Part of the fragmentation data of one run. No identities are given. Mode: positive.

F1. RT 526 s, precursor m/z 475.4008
[85.0949, 3%]
[121.0095, 3%]
[137.0081, 4%]
[153.0004, 14%]
[155.0153, 17%]
[156.0153, 4%]
[156.9897, 3%]
[171.0111, 68%]
[172.0121, 13%]
[173.0103, 6%]
[223.1159, 31%]
[224.1199, 5%]
[226.1076, 2%]
[239.1128, 16%]
[240.1113, 4%]
[241.1230, 3%]
[391.3056, 33%]
[392.3091, 7%]
[393.3094, 2%]
[407.3011, 3%]
[473.3516, 3%]
[475.4006, 100%]

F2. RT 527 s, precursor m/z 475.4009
[90.9689, 3%]
[137.0026, 7%]
[139.0188, 3%]
[152.9993, 6%]
[155.0149, 16%]
[156.0138, 3%]
[156.9964, 3%]
[157.0118, 3%]
[171.0110, 81%]
[172.0092, 9%]
[173.0081, 7%]
[189.0259, 3%]
[216.1015, 3%]
[223.1147, 32%]
[224.1147, 6%]
[239.1111, 22%]
[240.1126, 4%]
[391.3077, 32%]
[392.3083, 10%]
[393.3082, 3%]
[414.3154, 3%]
[475.4017, 100%]

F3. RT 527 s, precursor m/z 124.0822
[84.0336, 4%]
[89.0340, 4%]
[106.0666, 7%]
[124.0822, 100%]

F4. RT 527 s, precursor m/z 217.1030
[100.1087, 19%]
[129.1004, 9%]
[144.9782, 10%]
[158.0085, 9%]
[167.0130, 10%]
[195.0516, 8%]
[217.1051, 100%]

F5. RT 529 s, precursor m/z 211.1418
[86.0869, 16%]
[87.0930, 7%]
[98.0552, 7%]
[113.0908, 7%]
[114.0877, 6%]
[121.0687, 8%]
[121.9636, 6%]
[126.1185, 6%]
[133.1009, 12%]
[150.0610, 5%]
[154.0679, 5%]
[155.0676, 7%]
[164.0476, 7%]
[166.1339, 5%]
[189.0041, 6%]
[194.0982, 6%]
[211.1384, 100%]

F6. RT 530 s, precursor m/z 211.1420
[84.0378, 6%]
[86.0895, 16%]
[91.0486, 5%]
[114.0860, 11%]
[115.9818, 3%]
[117.0673, 3%]
[126.1223, 5%]
[127.0791, 5%]
[138.1244, 7%]
[139.1264, 5%]
[167.0544, 4%]
[167.1470, 5%]
[189.9514, 6%]
[211.1426, 100%]

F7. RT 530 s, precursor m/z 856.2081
[167.0520, 22%]
[223.0635, 22%]
[225.0401, 38%]
[226.0408, 25%]
[227.0369, 22%]
[285.0102, 25%]
[287.0073, 22%]
[299.0600, 49%]
[300.0623, 31%]
[301.0599, 44%]
[355.0677, 34%]
[356.0700, 27%]
[357.0682, 37%]
[359.0282, 26%]
[360.0288, 16%]
[371.1020, 33%]
[372.1010, 34%]
[373.0996, 48%]
[374.0982, 16%]
[445.1183, 19%]
[447.1205, 19%]
[856.2084, 100%]

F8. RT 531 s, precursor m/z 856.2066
[91.0507, 10%]
[167.0531, 9%]
[223.0633, 14%]
[225.0419, 25%]
[227.0372, 15%]
[285.0095, 19%]
[287.0091, 10%]
[299.0617, 37%]
[300.0645, 26%]
[301.0591, 19%]
[355.0728, 21%]
[356.0689, 18%]
[357.0666, 24%]
[360.0355, 8%]
[361.0247, 14%]
[371.1039, 27%]
[372.1017, 21%]
[373.0990, 32%]
[431.0873, 8%]
[446.1210, 9%]
[447.1208, 18%]
[856.2085, 100%]

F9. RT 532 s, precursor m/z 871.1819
[172.0029, 5%]
[196.9685, 5%]
[203.1433, 5%]
[215.1794, 4%]
[225.0435, 6%]
[309.8911, 4%]
[326.8928, 4%]
[347.9089, 4%]
[375.1728, 6%]
[386.2334, 7%]
[432.7845, 6%]
[445.1051, 4%]
[445.1388, 4%]
[460.2283, 6%]
[592.2595, 5%]
[660.3143, 4%]
[692.3887, 4%]
[828.4696, 4%]
[845.5693, 4%]
[867.5638, 4%]
[868.1331, 5%]
[871.1804, 100%]

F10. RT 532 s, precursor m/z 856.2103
[167.0527, 18%]
[225.0420, 24%]
[227.0418, 15%]
[285.0087, 13%]
[287.0095, 9%]
[297.0831, 9%]
[299.0630, 33%]
[300.0645, 22%]
[301.0619, 14%]
[355.0708, 25%]
[356.0692, 15%]
[357.0727, 29%]
[358.0692, 11%]
[360.0363, 10%]
[371.1048, 33%]
[372.1046, 27%]
[373.0991, 32%]
[374.0980, 11%]
[445.1151, 13%]
[447.1202, 20%]
[449.1156, 9%]
[856.2097, 100%]

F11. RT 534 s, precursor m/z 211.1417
[79.0469, 3%]
[86.0882, 11%]
[97.0959, 5%]
[111.0756, 9%]
[114.0895, 7%]
[127.0858, 6%]
[139.0710, 4%]
[149.1131, 4%]
[151.0933, 6%]
[153.0548, 4%]
[155.1695, 6%]
[167.0556, 3%]
[168.1711, 3%]
[170.1833, 4%]
[183.1409, 4%]
[211.1430, 100%]

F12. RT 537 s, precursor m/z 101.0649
[79.0088, 9%]
[83.0772, 10%]
[88.0169, 14%]
[88.9947, 20%]
[97.0215, 9%]
[101.0638, 100%]

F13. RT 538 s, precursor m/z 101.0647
[88.0140, 12%]
[88.9958, 4%]
[97.0227, 23%]
[98.0020, 10%]
[99.0002, 6%]
[101.0652, 100%]

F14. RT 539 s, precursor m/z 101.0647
[79.0115, 6%]
[83.0786, 10%]
[88.0155, 23%]
[97.0209, 11%]
[97.9999, 17%]
[101.0651, 100%]

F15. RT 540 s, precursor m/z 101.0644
[83.0797, 3%]
[88.0184, 8%]
[89.0026, 4%]
[97.0214, 19%]
[98.0001, 5%]
[101.0648, 100%]

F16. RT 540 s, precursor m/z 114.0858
[92.9928, 7%]
[96.0732, 5%]
[108.0075, 11%]
[114.0847, 100%]

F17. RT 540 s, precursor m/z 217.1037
[90.9677, 16%]
[95.0172, 11%]
[110.0612, 4%]
[148.0459, 7%]
[154.9928, 5%]
[160.9602, 11%]
[161.1111, 6%]
[182.1208, 13%]
[201.0898, 8%]
[201.1282, 7%]
[217.1024, 100%]

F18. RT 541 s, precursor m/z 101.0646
[79.0123, 7%]
[83.0698, 6%]
[88.0155, 17%]
[88.9944, 5%]
[94.9378, 4%]
[97.0221, 34%]
[97.9989, 18%]
[99.0035, 6%]
[101.0643, 100%]

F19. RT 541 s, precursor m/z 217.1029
[80.9353, 16%]
[96.0494, 15%]
[117.0615, 7%]
[124.1166, 11%]
[130.8984, 8%]
[135.0870, 8%]
[143.0684, 11%]
[152.0422, 15%]
[153.9387, 16%]
[162.1145, 10%]
[169.9818, 9%]
[171.0992, 14%]
[171.9420, 21%]
[177.0686, 10%]
[188.1196, 5%]
[192.9596, 10%]
[199.1624, 14%]
[215.1330, 19%]
[217.1046, 100%]

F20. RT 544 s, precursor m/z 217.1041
[90.9716, 22%]
[105.0665, 7%]
[116.9677, 8%]
[119.9699, 8%]
[120.0217, 6%]
[133.0290, 10%]
[154.0468, 16%]
[169.1324, 8%]
[169.9485, 16%]
[171.9285, 6%]
[190.1408, 14%]
[201.1577, 8%]
[215.1418, 9%]
[217.1022, 100%]

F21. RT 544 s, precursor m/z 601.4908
[132.0934, 4%]
[182.9917, 3%]
[194.9934, 9%]
[197.0111, 15%]
[198.0100, 4%]
[198.9881, 8%]
[210.9889, 3%]
[213.0033, 20%]
[214.9844, 14%]
[215.9840, 3%]
[216.9979, 7%]
[229.0017, 13%]
[230.0019, 6%]
[230.9821, 4%]
[231.0189, 8%]
[232.9930, 8%]
[234.9907, 3%]
[247.0091, 13%]
[248.0176, 3%]
[248.9878, 4%]
[281.1029, 3%]
[601.4887, 100%]

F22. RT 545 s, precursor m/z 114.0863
[74.9288, 8%]
[79.0555, 6%]
[96.0731, 10%]
[108.0032, 10%]
[114.0868, 100%]

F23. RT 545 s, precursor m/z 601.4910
[164.9861, 3%]
[180.9825, 4%]
[182.9955, 4%]
[194.9955, 4%]
[197.0088, 19%]
[198.0079, 4%]
[198.9898, 22%]
[210.9908, 5%]
[213.0041, 24%]
[214.9870, 8%]
[216.9986, 8%]
[229.0018, 25%]
[230.9807, 4%]
[231.0140, 7%]
[232.9956, 11%]
[233.9932, 4%]
[247.0113, 13%]
[248.0116, 5%]
[281.1034, 5%]
[435.2830, 4%]
[531.3611, 3%]
[601.4888, 100%]

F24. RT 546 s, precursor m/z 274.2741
[80.9721, 5%]
[88.0738, 8%]
[102.0873, 4%]
[107.9624, 6%]
[119.9538, 6%]
[141.1011, 6%]
[143.0453, 6%]
[165.0673, 4%]
[173.1316, 6%]
[182.0941, 4%]
[198.1324, 6%]
[203.0402, 8%]
[228.2377, 8%]
[231.0971, 4%]
[248.1534, 11%]
[256.2532, 9%]
[272.2536, 5%]
[274.2764, 100%]

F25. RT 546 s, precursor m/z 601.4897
[178.9988, 3%]
[182.9964, 3%]
[194.9936, 4%]
[197.0091, 11%]
[198.9883, 8%]
[213.0059, 12%]
[214.0113, 4%]
[214.9817, 9%]
[215.0200, 4%]
[215.9864, 4%]
[217.0029, 3%]
[228.9974, 9%]
[230.0065, 2%]
[231.0132, 8%]
[232.9966, 13%]
[247.0122, 17%]
[248.0148, 2%]
[267.0929, 4%]
[281.1048, 5%]
[467.2939, 2%]
[559.3577, 2%]
[601.4885, 100%]

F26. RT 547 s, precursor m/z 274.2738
[102.0878, 7%]
[106.0763, 3%]
[120.0792, 4%]
[127.0351, 4%]
[229.1531, 4%]
[233.0336, 5%]
[249.1753, 4%]
[254.1383, 5%]
[255.1249, 8%]
[256.2687, 11%]
[257.2650, 4%]
[272.2550, 4%]
[274.2704, 100%]

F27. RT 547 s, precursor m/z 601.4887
[178.9670, 7%]
[182.9938, 6%]
[194.9939, 16%]
[196.9722, 8%]
[197.0101, 41%]
[197.0455, 6%]
[198.0122, 11%]
[198.9885, 23%]
[213.0058, 37%]
[214.0087, 11%]
[214.9852, 19%]
[217.0025, 14%]
[218.9878, 6%]
[229.0002, 51%]
[231.0133, 14%]
[232.9941, 21%]
[247.0127, 50%]
[248.0092, 7%]
[249.0056, 7%]
[267.0924, 8%]
[301.1052, 7%]
[601.4904, 100%]

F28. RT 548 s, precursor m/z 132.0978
[86.0896, 100%]
[87.0743, 1%]
[87.0936, 3%]
[97.0015, 2%]
[106.0095, 3%]
[107.0069, 1%]
[111.0151, 1%]
[112.0152, 1%]
[120.0208, 2%]
[121.9603, 2%]
[132.0977, 35%]

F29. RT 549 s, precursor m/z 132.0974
[86.0895, 100%]
[87.0941, 4%]
[97.0034, 4%]
[106.0086, 4%]
[109.0124, 1%]
[112.0135, 2%]
[115.9593, 1%]
[120.0175, 1%]
[121.9609, 2%]
[132.0974, 43%]

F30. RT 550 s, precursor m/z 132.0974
[86.0892, 100%]
[87.0931, 4%]
[97.0037, 3%]
[106.0088, 4%]
[107.0074, 2%]
[120.0188, 2%]
[121.9619, 2%]
[132.0972, 32%]

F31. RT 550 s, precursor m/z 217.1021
[90.9702, 15%]
[103.0472, 16%]
[115.0443, 14%]
[134.9652, 15%]
[169.9522, 14%]
[171.1089, 6%]
[191.9913, 8%]
[193.0020, 5%]
[195.0137, 11%]
[200.1076, 16%]
[209.1344, 12%]
[214.0686, 15%]
[217.1044, 100%]

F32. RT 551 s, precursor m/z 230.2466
[85.0583, 11%]
[85.0987, 19%]
[102.0574, 11%]
[120.0603, 9%]
[130.0365, 18%]
[131.0546, 10%]
[149.0723, 9%]
[153.0445, 5%]
[170.0789, 19%]
[184.8875, 17%]
[187.9790, 8%]
[211.1392, 17%]
[213.1176, 6%]
[230.2473, 100%]

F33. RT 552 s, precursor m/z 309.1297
[85.0941, 8%]
[114.0873, 6%]
[129.0948, 6%]
[136.9860, 8%]
[171.0129, 7%]
[213.0554, 6%]
[238.9138, 14%]
[240.1039, 6%]
[252.9934, 9%]
[260.9964, 6%]
[261.9369, 6%]
[267.1970, 15%]
[276.2033, 29%]
[276.7014, 10%]
[277.0229, 7%]
[278.7110, 7%]
[284.1952, 11%]
[285.2054, 12%]
[293.0250, 7%]
[307.0671, 6%]
[307.2150, 10%]
[309.1289, 100%]

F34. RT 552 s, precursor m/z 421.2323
[82.9393, 5%]
[117.9626, 6%]
[127.1074, 7%]
[133.0813, 5%]
[145.0046, 5%]
[165.0818, 7%]
[195.1679, 7%]
[205.9686, 5%]
[221.0631, 6%]
[246.1682, 5%]
[251.0652, 4%]
[251.9705, 7%]
[259.1470, 5%]
[315.0810, 5%]
[346.1477, 5%]
[365.1118, 5%]
[373.3042, 12%]
[382.0875, 5%]
[398.1818, 6%]
[419.3213, 6%]
[419.4022, 4%]
[421.2308, 100%]

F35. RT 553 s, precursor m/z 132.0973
[86.0891, 100%]
[87.9970, 1%]
[97.0028, 5%]
[106.0084, 4%]
[107.0074, 2%]
[111.0183, 2%]
[112.0112, 1%]
[121.9605, 3%]
[122.0207, 1%]
[132.0982, 35%]

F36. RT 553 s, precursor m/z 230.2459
[84.0383, 8%]
[132.9185, 8%]
[153.1227, 7%]
[166.0472, 12%]
[181.9689, 8%]
[185.8920, 7%]
[190.9095, 10%]
[211.1245, 29%]
[212.1273, 23%]
[212.1672, 8%]
[213.0833, 9%]
[230.2437, 100%]

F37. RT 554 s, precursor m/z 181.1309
[91.0480, 10%]
[96.9626, 6%]
[127.1190, 8%]
[136.0643, 28%]
[136.0875, 13%]
[137.0587, 11%]
[138.0627, 9%]
[138.1086, 10%]
[140.9609, 6%]
[153.1372, 41%]
[154.0880, 7%]
[165.0483, 26%]
[165.1099, 8%]
[175.1228, 12%]
[181.1311, 100%]

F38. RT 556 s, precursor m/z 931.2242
[167.0508, 11%]
[223.0615, 12%]
[225.0422, 20%]
[227.0380, 11%]
[285.0078, 18%]
[299.0603, 20%]
[300.0634, 16%]
[301.0564, 15%]
[355.0685, 15%]
[356.0727, 13%]
[357.0672, 18%]
[371.0992, 21%]
[372.1017, 22%]
[373.0972, 21%]
[374.0966, 15%]
[375.0956, 11%]
[431.0865, 11%]
[445.1147, 10%]
[447.1191, 15%]
[448.1175, 12%]
[929.2223, 100%]
[931.2220, 67%]

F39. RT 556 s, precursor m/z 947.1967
[80.9409, 4%]
[149.0419, 7%]
[223.0646, 6%]
[225.0386, 7%]
[244.9840, 5%]
[252.1540, 7%]
[254.9530, 5%]
[268.9975, 5%]
[285.0028, 4%]
[299.0606, 4%]
[358.1614, 5%]
[362.8206, 6%]
[429.0889, 8%]
[467.1067, 9%]
[503.0255, 5%]
[769.6904, 5%]
[841.7578, 5%]
[930.9720, 6%]
[945.0828, 12%]
[945.1993, 80%]
[945.4428, 4%]
[947.1981, 100%]

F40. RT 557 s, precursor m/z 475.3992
[121.0073, 6%]
[137.0015, 8%]
[152.9989, 11%]
[155.0141, 23%]
[156.0143, 7%]
[156.9949, 6%]
[171.0099, 95%]
[172.0120, 8%]
[173.0274, 2%]
[223.0574, 4%]
[223.1155, 27%]
[224.1142, 5%]
[225.0349, 2%]
[225.1120, 3%]
[239.1125, 17%]
[240.1108, 6%]
[391.3060, 24%]
[392.3074, 7%]
[393.3041, 5%]
[472.3264, 3%]
[473.3383, 9%]
[475.3998, 100%]

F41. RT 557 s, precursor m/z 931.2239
[167.0520, 10%]
[225.0415, 22%]
[226.0385, 11%]
[227.0420, 10%]
[285.0061, 25%]
[299.0634, 18%]
[300.0601, 18%]
[301.0586, 20%]
[355.0692, 10%]
[356.0653, 17%]
[357.0769, 10%]
[358.0666, 11%]
[360.0281, 10%]
[361.0327, 13%]
[371.1006, 14%]
[372.1025, 29%]
[373.0960, 27%]
[374.0946, 11%]
[446.1165, 11%]
[447.1194, 15%]
[929.2209, 100%]
[931.2210, 71%]

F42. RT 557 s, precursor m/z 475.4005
[121.0051, 3%]
[137.0015, 4%]
[138.9944, 3%]
[139.0192, 3%]
[153.0002, 9%]
[154.0020, 3%]
[155.0156, 20%]
[156.0080, 3%]
[171.0104, 67%]
[172.0136, 3%]
[173.0082, 7%]
[189.0241, 3%]
[223.1186, 17%]
[224.1208, 4%]
[239.1127, 18%]
[240.1097, 3%]
[391.3093, 27%]
[392.3150, 8%]
[393.3069, 4%]
[409.3207, 3%]
[473.3479, 4%]
[475.4011, 100%]

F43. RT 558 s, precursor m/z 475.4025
[76.0195, 2%]
[134.0464, 2%]
[137.0048, 11%]
[139.0201, 5%]
[152.9986, 16%]
[155.0157, 32%]
[157.0134, 6%]
[161.0321, 2%]
[171.0117, 81%]
[172.0128, 12%]
[173.0087, 3%]
[223.1185, 31%]
[239.1126, 24%]
[240.1147, 6%]
[262.1139, 3%]
[391.3060, 31%]
[392.3067, 11%]
[393.3040, 4%]
[407.3063, 6%]
[431.8373, 3%]
[473.3436, 7%]
[475.4004, 100%]

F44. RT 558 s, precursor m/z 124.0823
[83.0466, 2%]
[84.0489, 3%]
[106.0690, 4%]
[108.0758, 2%]
[119.9968, 2%]
[124.0820, 100%]

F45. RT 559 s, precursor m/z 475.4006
[120.9943, 3%]
[121.0138, 6%]
[137.0045, 9%]
[138.0054, 3%]
[139.0221, 4%]
[153.0005, 13%]
[154.0022, 4%]
[155.0156, 37%]
[156.9922, 6%]
[171.0117, 100%]
[172.0111, 9%]
[173.0102, 5%]
[189.0205, 7%]
[223.1167, 26%]
[224.1201, 4%]
[225.1342, 3%]
[239.1112, 20%]
[391.3033, 19%]
[392.3104, 4%]
[393.3122, 3%]
[473.3425, 7%]
[475.4007, 83%]

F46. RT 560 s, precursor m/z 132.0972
[86.0891, 100%]
[87.0946, 3%]
[87.9972, 1%]
[97.0041, 6%]
[98.0006, 3%]
[106.0067, 2%]
[107.0096, 2%]
[117.9561, 1%]
[118.0188, 1%]
[121.0208, 1%]
[132.0965, 39%]

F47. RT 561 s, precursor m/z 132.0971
[86.0270, 1%]
[86.0891, 100%]
[87.0877, 1%]
[97.0036, 5%]
[106.0080, 3%]
[106.0282, 1%]
[111.0146, 3%]
[115.0126, 1%]
[120.0179, 1%]
[121.9613, 4%]
[132.0969, 38%]

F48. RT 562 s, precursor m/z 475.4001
[83.0779, 11%]
[137.0065, 14%]
[152.9972, 12%]
[155.0122, 40%]
[156.9958, 13%]
[171.0086, 71%]
[187.1085, 13%]
[208.1992, 12%]
[213.1358, 12%]
[223.1183, 20%]
[224.1227, 20%]
[227.0658, 10%]
[239.1100, 31%]
[240.1109, 17%]
[244.0844, 10%]
[296.1930, 10%]
[388.0726, 10%]
[391.3062, 51%]
[432.3347, 11%]
[438.2592, 11%]
[473.3459, 59%]
[475.4041, 100%]

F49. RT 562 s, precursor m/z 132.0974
[84.0335, 1%]
[86.0609, 1%]
[86.0891, 100%]
[87.0905, 3%]
[87.9963, 3%]
[88.9960, 1%]
[97.0041, 3%]
[97.0225, 1%]
[98.0003, 2%]
[106.0088, 5%]
[107.0079, 3%]
[115.9618, 1%]
[121.9636, 2%]
[132.0968, 41%]

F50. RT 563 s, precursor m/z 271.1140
[88.0673, 11%]
[110.0893, 7%]
[148.0642, 8%]
[168.9681, 11%]
[203.0418, 15%]
[211.1000, 8%]
[212.0900, 15%]
[213.1265, 15%]
[214.1096, 5%]
[219.9652, 10%]
[225.1118, 8%]
[254.2297, 14%]
[255.2570, 8%]
[269.2701, 21%]
[271.1123, 100%]

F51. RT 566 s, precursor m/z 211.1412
[98.0531, 12%]
[126.0508, 14%]
[138.1220, 9%]
[145.0449, 11%]
[147.9826, 10%]
[154.0711, 19%]
[155.9808, 16%]
[166.1294, 10%]
[172.1094, 10%]
[174.0057, 11%]
[184.1472, 6%]
[195.1089, 5%]
[211.1406, 100%]

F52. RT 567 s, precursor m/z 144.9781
[85.0349, 1%]
[103.9505, 2%]
[110.9425, 1%]
[121.9610, 100%]
[122.9636, 2%]
[123.9592, 11%]
[131.9571, 2%]
[144.9785, 14%]

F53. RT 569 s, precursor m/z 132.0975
[86.0896, 100%]
[87.0982, 1%]
[97.0027, 4%]
[98.0002, 2%]
[104.0792, 1%]
[106.0105, 5%]
[107.0087, 2%]
[109.0116, 3%]
[117.9587, 1%]
[120.0207, 2%]
[121.0168, 5%]
[121.9627, 4%]
[132.0977, 38%]

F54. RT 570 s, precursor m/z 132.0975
[85.0425, 2%]
[86.0891, 100%]
[87.0926, 5%]
[97.0059, 8%]
[100.0050, 1%]
[106.0111, 4%]
[107.0072, 5%]
[115.9606, 2%]
[116.9645, 2%]
[117.9570, 1%]
[120.0187, 2%]
[121.0152, 1%]
[121.9656, 2%]
[122.9677, 2%]
[132.0967, 43%]

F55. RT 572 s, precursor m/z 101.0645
[97.0241, 8%]
[98.0030, 8%]
[101.0647, 100%]

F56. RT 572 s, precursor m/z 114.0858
[79.0468, 6%]
[90.9443, 9%]
[91.9234, 4%]
[99.9973, 10%]
[114.0856, 100%]

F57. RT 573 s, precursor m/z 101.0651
[75.9197, 10%]
[82.0579, 10%]
[83.0794, 6%]
[97.0195, 9%]
[101.0637, 100%]

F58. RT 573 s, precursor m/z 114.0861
[74.9272, 5%]
[81.0373, 4%]
[96.0742, 12%]
[98.9989, 11%]
[108.8897, 4%]
[108.9989, 8%]
[114.0856, 100%]

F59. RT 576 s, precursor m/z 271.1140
[139.0813, 11%]
[143.0064, 12%]
[196.1679, 9%]
[208.9108, 8%]
[211.1020, 9%]
[230.1413, 22%]
[230.2452, 11%]
[231.1441, 8%]
[254.2377, 8%]
[256.2715, 11%]
[271.1111, 100%]

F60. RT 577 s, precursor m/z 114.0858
[96.0787, 4%]
[99.0015, 6%]
[102.9981, 3%]
[108.0069, 7%]
[108.9489, 2%]
[114.0868, 100%]

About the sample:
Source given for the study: Homo sapiens
Instrument: maXis
Run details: material: culture supernatant; extract: SPE, 100% methanol elution; setting: aerobic; medium: tryptic soy broth; method: C18 reverse phase, positive ESI, maXis Impact HD
Dataset: HMP cultures full set
Keywords: bacteria, cultures, gut
